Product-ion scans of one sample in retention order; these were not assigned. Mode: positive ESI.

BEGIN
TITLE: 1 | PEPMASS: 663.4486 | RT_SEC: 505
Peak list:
117.093[8]
133.086[8]
144.076[7]
146.096[5]
161.118[7]
166.092[8]
177.111[7]
188.103[6]
210.113[9]
663.446[100]
END

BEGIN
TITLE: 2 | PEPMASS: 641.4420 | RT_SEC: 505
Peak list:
102.066[64]
117.091[67]
133.086[89]
144.078[71]
166.089[51]
175.132[93]
177.114[100]
188.101[72]
221.139[48]
233.172[48]
END

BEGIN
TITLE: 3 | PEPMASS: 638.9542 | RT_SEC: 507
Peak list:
102.067[43]
117.091[100]
133.086[70]
144.078[46]
175.133[63]
177.111[65]
233.177[51]
621.421[42]
635.750[72]
636.078[45]
END

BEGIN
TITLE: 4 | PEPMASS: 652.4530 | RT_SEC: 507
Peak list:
103.074[57]
117.090[40]
124.079[42]
146.093[43]
166.091[46]
168.109[48]
177.113[38]
649.932[33]
650.083[82]
650.420[100]
END

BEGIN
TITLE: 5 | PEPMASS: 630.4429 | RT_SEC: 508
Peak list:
102.067[24]
117.091[100]
133.087[25]
144.076[40]
175.133[34]
177.113[28]
233.174[31]
255.157[23]
429.283[28]
447.291[25]
END

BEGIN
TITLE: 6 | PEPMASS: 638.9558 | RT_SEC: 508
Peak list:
117.091[100]
131.069[33]
175.134[52]
221.138[24]
233.175[29]
313.199[38]
371.238[30]
487.332[25]
635.743[37]
636.082[24]
END

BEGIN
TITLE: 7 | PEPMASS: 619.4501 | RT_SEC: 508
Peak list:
117.091[21]
133.086[30]
177.113[17]
393.971[29]
415.972[24]
455.986[24]
475.996[22]
477.989[40]
540.006[100]
558.016[36]
END

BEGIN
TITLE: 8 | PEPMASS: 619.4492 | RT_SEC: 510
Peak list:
117.091[29]
177.113[15]
393.970[27]
413.976[17]
455.988[16]
457.985[15]
475.995[26]
477.990[47]
540.007[100]
558.015[33]
END

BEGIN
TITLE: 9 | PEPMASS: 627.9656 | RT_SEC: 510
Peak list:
115.075[22]
117.091[100]
124.080[26]
144.077[36]
146.095[30]
175.134[44]
233.175[57]
255.156[29]
313.196[42]
389.250[22]
END

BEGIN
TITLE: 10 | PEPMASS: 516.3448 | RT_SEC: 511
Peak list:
133.085[2]
186.112[2]
331.212[2]
332.211[2]
389.251[2]
487.320[2]
495.323[3]
495.824[3]
496.321[2]
516.345[100]
END

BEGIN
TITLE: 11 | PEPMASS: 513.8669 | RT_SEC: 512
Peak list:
97.104[25]
99.084[37]
115.075[38]
157.124[100]
158.125[28]
161.142[29]
172.096[31]
186.119[31]
295.187[46]
495.824[28]
END

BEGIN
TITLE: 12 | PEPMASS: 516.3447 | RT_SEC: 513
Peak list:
142.130[2]
157.125[2]
184.891[2]
273.170[2]
331.213[2]
371.256[2]
495.320[3]
495.821[3]
514.379[2]
516.344[100]
END

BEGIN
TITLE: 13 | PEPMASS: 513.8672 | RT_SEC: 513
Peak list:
99.081[66]
157.122[100]
215.162[45]
295.182[39]
331.213[43]
353.225[41]
411.261[37]
429.280[59]
447.300[36]
470.381[34]
END

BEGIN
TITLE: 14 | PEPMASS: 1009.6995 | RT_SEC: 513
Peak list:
99.045[2]
133.083[2]
144.080[2]
151.087[2]
157.122[2]
158.132[2]
164.088[2]
186.112[2]
513.086[2]
1009.701[100]
END

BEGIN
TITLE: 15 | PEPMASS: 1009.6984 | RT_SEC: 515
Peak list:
124.078[5]
131.072[5]
168.112[4]
177.107[5]
188.102[5]
210.117[5]
232.127[4]
243.156[4]
254.142[4]
1009.700[100]
END

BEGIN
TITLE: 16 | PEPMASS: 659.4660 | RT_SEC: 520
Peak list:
102.067[36]
117.093[100]
124.081[35]
144.077[42]
146.094[43]
166.093[33]
175.134[60]
177.113[43]
233.176[32]
389.256[36]
END

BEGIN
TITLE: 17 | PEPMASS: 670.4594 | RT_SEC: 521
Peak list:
102.067[3]
117.093[7]
124.082[4]
146.095[3]
175.135[5]
177.114[3]
233.175[4]
313.202[3]
331.211[3]
670.458[100]
END

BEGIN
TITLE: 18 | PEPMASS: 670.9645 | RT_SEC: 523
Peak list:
102.068[3]
117.092[9]
146.106[2]
168.107[2]
175.133[3]
198.118[2]
233.175[2]
447.294[2]
669.447[2]
670.964[100]
END

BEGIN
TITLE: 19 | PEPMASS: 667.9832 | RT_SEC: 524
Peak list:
102.069[26]
115.076[31]
117.092[100]
133.088[17]
175.134[49]
186.126[19]
233.178[52]
255.161[16]
371.239[16]
389.258[31]
END

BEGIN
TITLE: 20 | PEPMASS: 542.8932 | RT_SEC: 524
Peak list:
117.091[32]
121.107[25]
149.141[29]
157.124[100]
320.262[31]
353.235[23]
469.313[24]
487.325[30]
524.343[28]
527.361[23]
END

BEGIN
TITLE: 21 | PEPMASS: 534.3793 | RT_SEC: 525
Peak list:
157.124[100]
184.890[19]
233.181[27]
295.196[19]
353.234[38]
371.242[44]
411.273[31]
429.282[23]
469.319[21]
487.326[28]
END

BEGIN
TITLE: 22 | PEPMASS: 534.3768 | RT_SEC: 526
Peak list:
115.075[25]
157.123[100]
215.165[27]
353.231[22]
371.238[27]
411.271[19]
429.280[26]
487.329[22]
527.355[19]
532.679[25]
END

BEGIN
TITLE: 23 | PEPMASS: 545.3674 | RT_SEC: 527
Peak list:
101.070[2]
115.077[3]
157.122[3]
353.232[3]
389.256[2]
487.326[2]
524.349[2]
524.854[3]
525.347[2]
545.368[100]
END

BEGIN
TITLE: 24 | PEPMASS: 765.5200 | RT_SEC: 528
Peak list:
102.068[7]
117.093[7]
133.087[36]
146.095[8]
168.107[7]
177.113[6]
191.129[11]
194.120[9]
233.177[7]
765.516[100]
END

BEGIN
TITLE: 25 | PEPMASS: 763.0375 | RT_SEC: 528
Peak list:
117.091[23]
124.081[18]
133.087[100]
146.096[18]
177.111[14]
186.123[12]
191.128[33]
194.121[12]
249.169[15]
447.290[16]
END

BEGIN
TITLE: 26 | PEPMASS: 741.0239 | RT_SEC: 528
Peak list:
89.061[100]
102.068[57]
117.092[48]
124.081[48]
133.087[63]
147.102[70]
164.096[59]
168.107[51]
190.120[44]
205.145[83]
END

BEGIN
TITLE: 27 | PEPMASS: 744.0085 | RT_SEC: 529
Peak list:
124.080[19]
133.086[8]
146.097[14]
147.103[20]
164.095[7]
168.107[16]
177.111[11]
190.120[10]
205.145[13]
744.008[100]
END

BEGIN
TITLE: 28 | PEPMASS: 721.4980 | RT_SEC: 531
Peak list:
102.067[15]
117.091[8]
124.081[18]
133.086[13]
146.094[15]
168.109[9]
190.120[8]
447.293[9]
718.465[10]
721.489[100]
END

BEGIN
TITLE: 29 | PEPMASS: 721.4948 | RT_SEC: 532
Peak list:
102.068[10]
117.091[12]
124.080[9]
133.084[8]
146.094[12]
168.106[8]
175.133[7]
190.119[9]
719.495[7]
721.488[100]
END

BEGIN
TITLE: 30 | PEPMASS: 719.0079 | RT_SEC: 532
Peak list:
102.068[94]
103.076[74]
117.092[73]
124.081[100]
161.119[73]
177.113[47]
190.118[73]
219.159[55]
233.176[48]
447.287[65]
END

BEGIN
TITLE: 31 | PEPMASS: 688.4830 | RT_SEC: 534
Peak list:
117.091[100]
124.081[26]
133.087[37]
144.076[50]
166.090[46]
175.133[68]
177.114[40]
190.120[32]
233.174[30]
505.336[27]
END

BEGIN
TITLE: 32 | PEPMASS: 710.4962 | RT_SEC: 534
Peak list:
102.069[67]
103.076[96]
124.082[49]
133.087[81]
146.093[100]
161.119[59]
168.113[42]
190.120[64]
219.160[62]
409.267[50]
END

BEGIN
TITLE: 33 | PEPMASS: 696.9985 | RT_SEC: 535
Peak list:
89.061[32]
102.069[31]
117.093[100]
124.080[36]
175.135[92]
233.175[44]
255.159[26]
291.217[38]
389.252[26]
429.282[25]
END

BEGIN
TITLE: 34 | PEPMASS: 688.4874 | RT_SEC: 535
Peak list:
102.069[31]
117.092[100]
124.084[26]
133.087[48]
144.078[38]
175.134[68]
177.115[26]
233.177[55]
313.199[35]
487.334[27]
END

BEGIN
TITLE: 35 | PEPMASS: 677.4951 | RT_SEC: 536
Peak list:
117.091[100]
124.080[35]
146.093[56]
175.134[77]
176.138[26]
190.121[26]
233.176[25]
674.099[30]
674.773[45]
675.462[27]
END

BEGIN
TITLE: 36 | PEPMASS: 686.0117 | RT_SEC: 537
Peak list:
115.078[24]
117.093[100]
124.081[25]
133.088[42]
146.094[34]
168.110[28]
175.136[46]
186.126[32]
233.178[83]
389.257[23]
END

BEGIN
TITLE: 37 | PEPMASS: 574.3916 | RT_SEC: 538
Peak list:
124.081[3]
149.088[2]
157.124[5]
168.108[2]
295.195[3]
371.250[3]
389.258[3]
429.289[2]
505.337[2]
574.392[100]
END

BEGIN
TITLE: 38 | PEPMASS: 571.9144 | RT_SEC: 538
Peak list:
115.074[41]
117.093[54]
157.126[100]
206.143[43]
313.202[55]
371.245[55]
389.254[43]
429.280[47]
553.366[46]
553.866[92]
END

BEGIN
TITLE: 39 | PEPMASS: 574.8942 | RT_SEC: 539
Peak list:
124.079[3]
133.086[2]
157.124[6]
175.137[2]
372.241[3]
429.288[2]
553.374[3]
553.873[6]
563.379[2]
574.894[100]
END

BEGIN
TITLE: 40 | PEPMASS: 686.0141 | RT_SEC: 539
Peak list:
102.069[28]
117.094[100]
124.082[35]
168.111[20]
173.119[24]
175.136[48]
190.123[26]
233.180[27]
371.242[22]
621.416[24]
END

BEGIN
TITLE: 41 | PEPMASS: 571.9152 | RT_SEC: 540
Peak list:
117.094[39]
157.123[100]
168.112[34]
215.164[35]
313.202[37]
331.212[33]
371.242[41]
429.287[33]
553.372[37]
563.381[32]
END

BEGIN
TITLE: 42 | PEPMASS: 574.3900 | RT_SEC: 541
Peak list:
99.078[1]
157.124[4]
215.166[1]
371.242[3]
429.276[2]
487.319[2]
553.370[1]
553.867[2]
563.382[2]
574.391[100]
END

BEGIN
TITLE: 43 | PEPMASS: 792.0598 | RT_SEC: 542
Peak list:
89.062[27]
102.068[23]
117.092[25]
124.081[36]
133.088[100]
134.091[22]
146.096[42]
168.108[44]
190.123[27]
191.129[43]
END

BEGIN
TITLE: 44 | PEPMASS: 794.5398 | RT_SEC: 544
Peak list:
102.069[23]
124.082[34]
133.087[31]
146.095[29]
168.107[26]
177.116[25]
190.123[17]
193.112[20]
563.380[17]
794.541[100]
END

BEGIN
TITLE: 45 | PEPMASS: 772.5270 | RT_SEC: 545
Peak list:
102.067[10]
117.092[9]
124.081[15]
133.086[14]
146.095[17]
147.104[14]
177.113[11]
190.120[11]
679.460[10]
772.527[100]
END

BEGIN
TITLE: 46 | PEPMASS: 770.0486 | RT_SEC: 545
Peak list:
102.069[85]
117.093[100]
133.087[62]
146.096[93]
147.105[90]
168.106[51]
175.135[49]
190.121[49]
205.146[90]
212.135[61]
END

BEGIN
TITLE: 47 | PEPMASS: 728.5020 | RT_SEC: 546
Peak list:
102.069[14]
117.092[21]
124.082[8]
146.096[12]
168.107[19]
175.133[13]
177.115[10]
233.176[8]
679.465[9]
728.497[100]
END

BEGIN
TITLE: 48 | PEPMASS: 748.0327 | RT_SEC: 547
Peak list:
102.067[51]
103.076[100]
117.093[52]
124.081[51]
161.118[83]
175.133[46]
186.124[51]
190.122[51]
219.160[41]
563.376[51]
END

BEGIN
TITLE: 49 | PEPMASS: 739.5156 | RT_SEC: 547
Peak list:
103.076[100]
117.092[100]
124.082[74]
133.087[68]
146.096[70]
161.117[68]
190.122[83]
389.253[66]
679.460[79]
737.498[68]
END

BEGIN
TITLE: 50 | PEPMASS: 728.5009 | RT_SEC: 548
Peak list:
102.068[10]
117.091[9]
124.081[10]
146.094[4]
168.108[6]
175.134[7]
186.124[5]
389.252[5]
447.292[4]
728.499[100]
END

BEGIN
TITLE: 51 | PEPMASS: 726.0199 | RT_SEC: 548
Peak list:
117.091[100]
124.081[57]
146.094[86]
168.108[53]
175.134[60]
177.114[48]
233.177[62]
389.251[41]
409.270[39]
447.294[43]
END

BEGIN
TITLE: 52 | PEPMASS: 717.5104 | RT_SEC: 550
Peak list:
102.067[30]
117.092[100]
124.081[48]
146.096[53]
175.135[78]
186.127[32]
233.177[58]
371.246[30]
389.252[35]
679.470[32]
END

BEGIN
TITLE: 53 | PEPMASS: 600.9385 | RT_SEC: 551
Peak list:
117.094[40]
124.084[40]
157.126[100]
173.135[43]
215.169[46]
273.206[43]
371.248[78]
429.290[50]
487.331[45]
582.386[58]
END

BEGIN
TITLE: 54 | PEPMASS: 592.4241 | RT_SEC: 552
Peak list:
115.078[75]
117.094[48]
157.126[100]
353.236[64]
371.245[67]
429.288[78]
469.321[36]
487.326[38]
528.370[39]
545.377[38]
END

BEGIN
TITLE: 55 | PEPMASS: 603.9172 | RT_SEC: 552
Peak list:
115.079[4]
146.096[3]
149.088[2]
157.125[4]
173.137[2]
233.182[2]
371.246[4]
429.293[2]
582.395[3]
603.918[100]
END

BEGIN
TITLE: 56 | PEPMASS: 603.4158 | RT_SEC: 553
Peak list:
97.067[2]
115.077[2]
124.082[2]
157.124[3]
215.166[2]
295.186[2]
582.890[2]
583.396[2]
585.409[1]
603.417[100]
END

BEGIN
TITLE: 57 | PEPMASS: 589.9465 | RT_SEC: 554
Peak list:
99.082[16]
115.079[12]
117.094[18]
157.125[100]
215.167[14]
295.191[16]
353.235[21]
371.249[23]
429.286[17]
545.366[16]
END

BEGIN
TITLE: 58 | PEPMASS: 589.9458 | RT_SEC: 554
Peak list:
99.081[51]
115.077[87]
117.093[39]
157.125[100]
158.126[24]
255.160[37]
353.233[22]
371.243[60]
429.288[38]
469.320[20]
END

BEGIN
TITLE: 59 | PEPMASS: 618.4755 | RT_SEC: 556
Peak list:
393.975[11]
413.982[14]
455.991[20]
475.999[23]
477.994[32]
540.011[100]
558.024[28]
600.467[25]
601.473[13]
618.476[95]
END

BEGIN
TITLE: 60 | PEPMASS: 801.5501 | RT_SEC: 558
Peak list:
89.062[13]
115.076[9]
117.092[10]
124.082[20]
146.095[12]
147.103[16]
175.135[11]
201.128[10]
205.146[13]
801.550[100]
END

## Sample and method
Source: Bacillus subtilis with Zea mays
Instrument: maXis
Preparation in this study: Rhizosphere extracted with 80% methanol; maXis QTOF, C18 column, positive mode, 5 µL injection.
Sample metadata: method: C18 column, positive mode, maXis; material: maize rhizosphere; extract: 80% methanol; treatment: Bacillus subtilis inoculation
Data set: 2015 10 05 BacilliInteractions
Accession: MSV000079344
